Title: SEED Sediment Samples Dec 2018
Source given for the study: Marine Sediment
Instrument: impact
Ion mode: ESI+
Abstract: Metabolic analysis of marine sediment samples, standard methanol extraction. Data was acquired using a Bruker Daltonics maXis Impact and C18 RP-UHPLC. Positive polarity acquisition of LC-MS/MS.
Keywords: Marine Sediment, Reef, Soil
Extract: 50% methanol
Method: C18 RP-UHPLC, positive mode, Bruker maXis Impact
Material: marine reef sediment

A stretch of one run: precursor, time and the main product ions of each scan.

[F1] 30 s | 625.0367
393.972; 3%
477.989; 4%
540.007; 13%
558.017; 4%
622.030; 100%
623.032; 17%

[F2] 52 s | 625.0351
477.990; 4%
540.006; 12%
558.017; 4%
622.029; 100%
623.031; 17%

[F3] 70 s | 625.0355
477.989; 4%
540.006; 12%
558.018; 4%
622.029; 100%
623.032; 17%

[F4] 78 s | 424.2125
84.960; 4%
152.038; 5%
170.049; 5%
188.059; 5%
198.044; 85%
199.046; 9%
216.054; 100%
217.057; 10%
234.065; 41%
265.122; 6%
283.134; 7%
301.143; 7%
311.128; 39%
312.131; 5%
329.138; 11%

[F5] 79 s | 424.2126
84.960; 4%
152.038; 4%
170.049; 7%
188.060; 4%
198.044; 83%
199.046; 6%
216.054; 100%
217.058; 8%
234.065; 33%
265.122; 6%
283.133; 9%
301.144; 6%
311.128; 30%
312.131; 5%
329.138; 10%

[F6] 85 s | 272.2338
96.082; 17%
113.108; 4%
114.092; 21%
209.166; 21%
210.164; 5%
227.175; 100%
228.179; 13%

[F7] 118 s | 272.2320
83.088; 4%
100.112; 100%
101.116; 6%
209.165; 31%
210.167; 3%
227.175; 50%
228.179; 5%

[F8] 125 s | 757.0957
136.072; 21%
140.069; 9%
644.010; 100%
645.014; 11%

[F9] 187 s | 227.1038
98.976; 7%
100.991; 86%
113.036; 8%
114.090; 8%
117.040; 14%
119.002; 26%
124.990; 6%
126.046; 12%
137.013; 8%
139.051; 44%
143.001; 8%
145.017; 100%
149.010; 8%
161.010; 10%
161.064; 58%
163.028; 89%
164.030; 7%
181.038; 13%
183.077; 23%
187.030; 9%
189.043; 59%
190.048; 6%
205.038; 7%
205.091; 26%
207.054; 83%
215.055; 8%
225.067; 10%
227.103; 17%

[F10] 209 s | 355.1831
178.884; 100%

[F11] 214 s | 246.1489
130.052; 3%
142.073; 6%
148.007; 11%
151.075; 3%
165.034; 5%
166.019; 11%
174.103; 7%
178.095; 5%
183.043; 5%
183.110; 6%
184.026; 8%
187.100; 5%
192.122; 4%
193.101; 3%
196.109; 3%
197.123; 6%
201.125; 14%
202.038; 4%
210.131; 12%
215.135; 4%
219.133; 16%
224.140; 12%
228.137; 70%
229.138; 4%
237.143; 100%
238.144; 4%
246.148; 45%

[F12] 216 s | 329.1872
89.060; 100%
131.069; 12%
133.084; 53%
134.094; 8%
149.054; 10%
177.111; 23%

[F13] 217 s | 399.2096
115.958; 10%
374.691; 13%
393.212; 20%
396.206; 12%
396.696; 23%
399.209; 100%

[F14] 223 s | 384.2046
89.060; 7%
100.991; 2%
133.086; 10%
177.111; 4%
189.042; 4%
196.085; 1%
221.143; 2%
233.068; 6%
251.084; 2%
277.102; 3%
331.219; 2%
381.197; 3%
381.698; 7%
384.204; 100%

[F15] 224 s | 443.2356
127.072; 3%
133.087; 6%
207.053; 4%
233.070; 4%
317.159; 4%
343.172; 5%
349.185; 7%
361.185; 4%
393.205; 7%
405.213; 5%
418.226; 3%
437.238; 8%
440.226; 22%
440.729; 25%
441.226; 3%
441.734; 4%
443.235; 100%

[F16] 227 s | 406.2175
89.061; 8%
133.084; 8%
135.103; 1%
177.111; 8%
189.044; 2%
233.068; 5%
234.067; 2%
240.112; 2%
262.123; 1%
277.097; 2%
321.122; 2%
393.217; 2%
403.208; 4%
403.712; 7%
406.217; 100%

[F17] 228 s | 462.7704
89.060; 43%
114.091; 46%
133.083; 63%
189.041; 35%
217.106; 40%
349.186; 50%
405.205; 52%
437.240; 100%
449.237; 42%

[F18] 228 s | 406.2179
133.087; 6%
251.088; 6%
331.176; 7%
349.187; 8%
403.713; 7%
406.217; 100%

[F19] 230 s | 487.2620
133.086; 3%
161.063; 1%
177.112; 1%
187.095; 3%
233.072; 2%
261.131; 3%
265.082; 1%
305.156; 3%
349.181; 2%
361.185; 1%
393.208; 5%
396.209; 1%
405.208; 1%
407.215; 1%
419.227; 1%
437.236; 3%
438.252; 1%
449.238; 2%
462.236; 1%
462.740; 1%
481.259; 2%
484.255; 12%
484.755; 7%
485.255; 3%
485.755; 1%
487.261; 100%

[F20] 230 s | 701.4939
701.494; 100%

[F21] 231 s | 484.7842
89.059; 100%
131.068; 36%
187.097; 82%
349.181; 35%
359.228; 43%
359.735; 54%
438.231; 49%
482.261; 44%

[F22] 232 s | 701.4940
644.011; 1%
701.494; 100%

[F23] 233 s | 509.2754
89.059; 3%
133.084; 2%
139.074; 2%
177.113; 2%
261.126; 3%
349.189; 3%
375.203; 2%
393.208; 2%
437.235; 5%
449.240; 2%
481.265; 3%
482.267; 2%
484.267; 2%
484.765; 2%
493.255; 2%
506.268; 8%
506.762; 7%
507.273; 3%
509.276; 100%

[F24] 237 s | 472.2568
89.060; 4%
133.085; 3%
469.249; 4%
469.744; 4%
470.251; 2%
472.256; 100%

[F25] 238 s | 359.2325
196.105; 4%
228.141; 9%
237.142; 10%
238.157; 3%
274.232; 3%
279.172; 4%
290.114; 2%
291.094; 3%
300.699; 5%
309.193; 3%
309.705; 3%
314.207; 3%
323.211; 5%
323.725; 3%
332.217; 13%
332.717; 7%
341.223; 28%
341.721; 13%
342.224; 3%
350.227; 66%
350.728; 13%
351.229; 4%
356.169; 3%
359.234; 100%

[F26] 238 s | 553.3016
89.058; 3%
133.087; 3%
349.181; 3%
393.207; 2%
437.235; 3%
452.741; 2%
481.269; 3%
550.295; 10%
550.786; 2%
551.287; 3%
553.300; 100%

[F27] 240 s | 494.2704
89.058; 7%
133.087; 3%
177.112; 4%
469.252; 3%
491.760; 7%
494.270; 100%

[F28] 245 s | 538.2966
89.058; 3%
166.091; 4%
177.112; 3%
535.295; 3%
538.296; 100%

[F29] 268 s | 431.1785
124.938; 16%
185.115; 4%
186.120; 1%
287.063; 13%
288.067; 2%
431.178; 100%

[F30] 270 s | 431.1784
124.937; 17%
142.949; 1%
163.072; 1%
185.115; 3%
235.073; 1%
258.947; 1%
287.064; 13%
288.073; 2%
305.071; 1%
431.179; 100%

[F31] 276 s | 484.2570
89.060; 18%
229.144; 100%
230.148; 13%
273.164; 19%
484.259; 34%

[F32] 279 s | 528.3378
215.134; 12%
229.144; 100%
230.148; 21%
273.166; 18%
317.197; 8%

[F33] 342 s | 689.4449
686.402; 5%
687.429; 2%
689.445; 100%

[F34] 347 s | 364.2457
147.118; 1%
183.137; 1%
236.117; 1%
295.229; 2%
332.223; 1%
364.245; 100%

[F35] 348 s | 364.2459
119.084; 8%
121.105; 8%
131.085; 9%
135.117; 10%
141.124; 15%
147.115; 8%
210.109; 29%
221.126; 9%
277.219; 16%
295.227; 12%
362.238; 9%
364.242; 100%

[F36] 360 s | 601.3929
215.091; 7%
259.112; 6%
261.128; 3%
292.222; 5%
599.378; 60%
601.391; 100%

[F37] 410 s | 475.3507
196.094; 100%
197.099; 13%
198.093; 3%
210.109; 3%
302.246; 9%
303.246; 3%
475.349; 15%

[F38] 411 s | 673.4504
194.942; 2%
226.948; 2%
307.262; 2%
673.448; 100%

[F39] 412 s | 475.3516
196.094; 100%
197.097; 16%
227.198; 16%
302.243; 5%
473.346; 8%
475.346; 12%

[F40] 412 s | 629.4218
158.964; 6%
226.948; 5%
301.139; 6%
320.252; 10%
348.285; 5%
349.236; 4%
629.424; 100%

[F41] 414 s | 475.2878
89.060; 1%
133.084; 1%
161.064; 1%
196.095; 5%
227.201; 17%
228.205; 3%
229.208; 1%
333.196; 1%
377.218; 1%
472.276; 1%
473.356; 1%
475.288; 100%

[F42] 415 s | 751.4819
751.482; 100%

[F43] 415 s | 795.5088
795.508; 100%

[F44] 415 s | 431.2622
158.963; 20%
196.087; 11%
227.200; 43%
228.207; 12%
251.077; 10%
309.282; 14%
428.253; 20%
428.752; 12%
429.322; 29%
431.261; 100%

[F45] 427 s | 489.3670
120.967; 15%
131.107; 5%
153.092; 5%
171.100; 25%
210.110; 100%
211.115; 5%
251.064; 82%
252.070; 4%
265.083; 7%
302.245; 8%
350.244; 4%
363.190; 26%
364.198; 7%
377.206; 4%
381.164; 14%
487.322; 12%
489.365; 9%

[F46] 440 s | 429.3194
90.978; 4%
158.963; 8%
226.948; 5%
311.294; 56%
312.298; 13%
429.318; 100%

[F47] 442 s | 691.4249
90.977; 4%
128.955; 4%
158.964; 3%
216.924; 5%
226.950; 11%
689.449; 7%
691.423; 100%

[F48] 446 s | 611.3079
200.951; 43%
607.884; 11%
608.386; 10%
611.307; 100%

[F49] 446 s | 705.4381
128.952; 5%
158.962; 8%
226.951; 24%
368.887; 5%
644.013; 8%
705.440; 100%

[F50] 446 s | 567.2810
158.964; 5%
226.953; 7%
563.848; 4%
567.281; 100%

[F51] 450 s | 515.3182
236.130; 3%
238.141; 2%
283.262; 2%
515.321; 100%
